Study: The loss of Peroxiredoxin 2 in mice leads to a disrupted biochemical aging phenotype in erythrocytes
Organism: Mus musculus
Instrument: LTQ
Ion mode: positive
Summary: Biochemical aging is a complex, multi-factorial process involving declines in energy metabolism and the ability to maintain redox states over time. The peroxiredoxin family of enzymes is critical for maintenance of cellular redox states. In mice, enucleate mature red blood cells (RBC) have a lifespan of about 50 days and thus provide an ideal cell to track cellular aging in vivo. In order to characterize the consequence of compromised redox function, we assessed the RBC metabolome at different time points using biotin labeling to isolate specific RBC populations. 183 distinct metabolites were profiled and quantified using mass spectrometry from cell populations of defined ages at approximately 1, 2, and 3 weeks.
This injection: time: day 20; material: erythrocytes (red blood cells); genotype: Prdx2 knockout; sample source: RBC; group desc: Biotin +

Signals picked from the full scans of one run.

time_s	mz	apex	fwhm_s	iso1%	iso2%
378	304.8	3.3e4	2	-	-
378	219.1	3.2e4	12	-	-
378	319.8	2.7e4	7	-	-
378	808.0	2.6e4	4	-	-
378	270.1	2.2e4	10	-	-
378	281.0	1.9e4	4	-	-
378	263.1	1.8e4	1	-	-
378	343.1	1.6e4	7	-	-
378	904.1	1.3e4	2	-	-
378	398.1	1.3e4	5	-	-
378	860.3	9.6e3	2	-	-
378	330.9	4.4e4	7	-	-
378	289.1	2.2e4	15	-	-
378	387.9	1.2e4	3	-	-
378	114.2	5.9e4	43	-	-
378	191.1	2.8e4	12	-	-
378	380.3	9.6e3	4	-	-
379	130.2	5.5e4	7	-	-
379	278.2	4.1e4	11	-	-
379	385.4	2.4e4	20	-	-
379	317.9	2.2e4	6	-	-
379	247.0	1.8e4	6	-	-
379	340.2	1.6e4	4	-	-
379	408.3	1.3e4	3	-	-
379	334.6	1.0e4	3	-	-
379	410.6	5.4e4	5	-	-
379	271.1	2.4e4	12	-	-
379	244.1	1.9e4	18	-	-
379	274.0	1.7e4	10	-	-
379	403.4	1.6e4	2	-	-
379	526.0	1.3e4	8	-	-
379	372.4	1.2e4	2	-	-
379	305.1	1.1e4	6	-	-
379	357.2	9.3e3	4	-	-
380	224.0	5.9e4	22	-	-
380	245.1	3.6e4	9	-	-
380	232.0	2.9e4	14	-	-
380	190.1	2.6e4	12	-	-
380	231.0	2.7e4	12	-	-
380	254.0	2.7e4	6	-	-
380	251.0	2.6e4	25	-	-
380	243.1	2.6e4	7	-	-
380	326.2	1.7e4	2	-	-
380	171.2	5.9e4	8	-	-
380	229.1	4.3e4	6	-	-
380	241.1	2.7e4	5	-	-
380	230.1	2.5e4	16	-	-
380	315.7	1.5e4	3	-	-
380	381.8	1.1e4	6	-	-
380	351.3	1.1e4	5	-	-
381	246.0	4.5e4	10	-	-
381	295.0	4.3e4	8	-	-
381	104.2	3.5e4	3	-	-
381	188.0	3.5e4	18	-	-
381	140.2	3.0e4	2	-	-
381	325.3	3.0e4	12	-	-
381	233.1	2.9e4	19	-	-
381	311.9	2.7e4	14	-	-
381	309.9	2.7e4	10	-	-
381	257.1	2.5e4	10	-	-
381	286.0	2.4e4	14	-	-
381	314.0	2.4e4	7	-	-
381	258.0	2.0e4	19	-	-
381	126.2	1.8e4	4	-	-
381	237.1	1.8e4	6	-	-
381	406.2	1.6e4	2	-	-
381	468.8	1.5e4	4	-	-
381	378.9	1.2e4	5	-	-
381	364.0	9.9e3	7	-	-
381	136.2	6.0e4	16	-	-
381	214.1	2.5e4	20	-	-
381	285.1	2.4e4	17	-	-
381	409.0	2.4e4	6	-	-
381	227.0	2.4e4	18	-	-
381	242.1	2.2e4	12	-	-
381	238.0	1.9e4	10	-	-
381	339.0	1.9e4	4	-	-
381	374.0	9.6e3	3	-	-
381	479.5	9.4e3	4	-	-
382	193.2	4.2e4	16	-	-
382	410.2	3.6e4	2	-	-
382	253.1	1.9e4	13	-	-
382	347.4	1.2e4	2	-	-
382	287.0	2.6e4	15	-	-
382	482.8	1.5e4	11	-	-
382	281.9	1.4e4	5	-	-
382	393.0	1.4e4	10	-	-
382	335.2	1.2e4	4	-	-
382	456.2	1.1e4	4	-	-
382	415.3	9.4e3	6	-	-
382	170.1	5.2e4	30	-	-
382	225.0	2.8e4	17	-	-
382	284.1	2.5e4	14	-	-
382	303.6	1.3e4	2	-	-
382	413.7	1.3e4	2	-	-
382	340.5	1.2e4	5	-	-
382	376.2	9.2e3	3	-	-
383	336.2	4.8e4	3	-	-
383	299.0	2.9e4	24	-	-
383	413.0	1.5e4	4	-	-
383	308.9	3.6e4	11	-	-
384	183.0	4.9e4	41	-	-
384	210.9	4.7e4	30	-	-
384	297.9	3.7e4	11	-	-
384	228.1	2.4e4	11	-	-
384	266.0	1.6e4	16	-	-
384	405.2	1.3e4	4	-	-
384	527.2	1.1e4	4	27	-
384	347.9	1.1e4	8	-	-
384	276.1	1.7e4	6	-	-
384	306.3	1.3e4	5	-	-
384	390.4	1.2e4	7	-	-
385	250.0	2.2e4	16	-	-
385	316.0	1.9e4	7	-	-
385	418.4	1.1e4	3	-	-
385	162.1	3.7e4	26	-	-
385	220.0	3.6e4	16	-	-
385	257.0	2.3e4	7	-	-
385	252.0	1.6e4	16	-	-
385	383.8	1.2e4	3	-	-
386	259.1	2.6e4	12	-	-
386	262.0	2.4e4	13	-	-
386	335.6	1.2e4	2	-	-
386	318.4	1.1e4	2	-	-
387	134.2	2.8e4	28	-	-
387	255.1	2.7e4	21	-	-
387	361.9	8.9e3	2	-	-
387	526.2	2.3e4	7	-	-
387	283.0	2.2e4	13	-	-
387	261.0	1.4e4	13	-	-
387	388.2	9.4e3	10	-	-
387	313.0	2.8e4	21	-	-
387	340.0	1.3e4	2	-	-
387	384.3	9.5e3	2	-	-
388	282.0	1.3e4	8	-	-
388	359.1	1.1e4	2	38	-
389	367.8	1.0e4	2	-	-
389	316.0	1.3e4	7	-	-
389	259.1	1.3e4	7	-	-
390	303.1	9.6e3	2	-	-
390	319.0	8.8e3	4	-	-
390	311.0	1.1e4	10	-	-
390	327.5	9.4e3	5	-	-
391	259.8	5.0e4	19	-	-
391	339.1	1.2e4	7	-	-
391	278.0	1.6e4	3	-	-
391	805.2	1.0e4	4	-	-
392	407.6	1.0e4	5	-	-
392	309.9	9.8e3	7	-	-
392	322.1	9.1e3	4	-	-
393	411.9	2.1e4	3	-	-
394	329.1	1.3e4	2	-	-
394	330.1	1.3e4	5	-	-
394	370.3	2.2e4	26	-	-
395	409.8	9.0e3	4	-	-
396	323.2	9.9e3	19	-	-
397	410.8	2.0e4	5	-	-
401	103.1	5.6e4	2	-	-
401	145.1	5.3e4	2	-	-
401	113.1	5.3e4	2	-	-
401	132.1	5.0e4	2	-	-
401	138.2	4.5e4	2	-	-
401	116.1	4.3e4	2	-	-
401	143.1	4.2e4	31	-	-
401	117.1	4.0e4	5	-	-
401	126.2	3.8e4	2	-	-
401	146.1	3.7e4	2	-	-
401	128.2	3.7e4	2	-	-
401	106.1	3.5e4	2	-	-
401	159.1	3.3e4	35	-	-
401	120.2	3.1e4	6	-	-
401	122.2	3.1e4	2	-	-
401	144.2	3.0e4	2	-	-
401	141.2	2.9e4	2	-	-
401	112.2	2.5e4	2	-	-
401	125.2	2.4e4	3	-	-
401	118.1	2.3e4	7	-	-
401	158.2	2.3e4	14	-	-
401	237.1	1.9e4	4	-	-
401	142.2	1.8e4	2	-	-
401	111.2	1.7e4	2	-	-
401	110.2	9.4e3	2	-	-
402	329.2	1.0e4	12	-	-
403	295.0	1.5e4	4	-	-
404	126.2	3.3e4	2	-	-
404	112.3	1.0e4	2	-	-
404	278.3	2.5e4	6	-	-
404	336.6	2.2e4	5	-	-
404	156.1	1.8e4	3	-	-
404	336.3	1.5e4	5	-	-
408	247.0	9.1e3	4	-	-
409	411.0	1.1e4	11	-	-
416	329.6	1.7e4	3	-	-
426	329.1	9.8e3	4	-	-
430	410.9	9.7e3	12	-	-
433	336.6	1.3e4	7	-	-
434	394.4	2.9e4	6	-	-
438	411.3	1.1e4	5	-	-
441	394.4	2.4e4	2	-	-
445	126.2	1.2e4	2	-	-
